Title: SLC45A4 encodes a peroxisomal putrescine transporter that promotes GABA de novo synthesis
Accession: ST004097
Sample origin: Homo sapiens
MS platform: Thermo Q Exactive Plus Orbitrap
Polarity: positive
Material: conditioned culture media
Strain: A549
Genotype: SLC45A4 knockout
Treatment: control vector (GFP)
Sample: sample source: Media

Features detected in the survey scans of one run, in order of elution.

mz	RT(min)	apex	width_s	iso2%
402.358	17.89	5.4e4	5	-
228.159	17.89	4.3e4	26	-
413.266	17.90	8.8e4	8	-
222.149	17.90	5.0e4	36	-
141.041	17.90	4.7e4	20	-
449.338	17.90	4.6e4	4	-
284.185	17.90	4.4e4	187	-
194.139	17.90	4.3e4	32	-
255.207	17.90	4.0e4	15	-
107.967	17.90	4.5e4	39	-
141.102	17.90	4.3e4	7	-
393.298	17.91	2.5e5	9	-
276.196	17.91	5.1e4	49	-
234.134	17.92	1.6e5	180	-
414.270	17.92	5.6e4	62	-
150.091	17.92	5.2e4	36	-
180.138	17.92	5.2e4	45	-
416.374	17.92	7.4e4	11	-
384.326	17.94	5.7e4	10	-
196.133	17.94	5.2e4	41	-
240.196	17.94	4.7e4	35	-
289.293	17.94	4.7e4	22	-
240.884	17.94	4.6e4	21	-
253.191	17.94	4.5e4	18	-
335.181	17.94	4.4e4	17	-
185.081	17.94	3.9e4	15	-
389.346	17.95	1.1e5	9	-
209.129	17.95	8.0e4	280	-
151.087	17.95	5.8e4	46	-
108.081	17.95	4.4e4	35	-
128.107	17.95	4.8e4	267	-
121.101	17.95	3.8e4	7	-
233.078	17.96	8.0e4	36	-
186.149	17.96	4.4e4	52	-
109.076	17.96	3.9e4	30	-
112.112	17.96	3.8e4	6	-
181.134	17.97	4.9e4	170	-
226.165	17.98	3.9e4	24	-
195.186	17.98	3.8e4	12	-
210.185	17.98	4.0e4	208	-
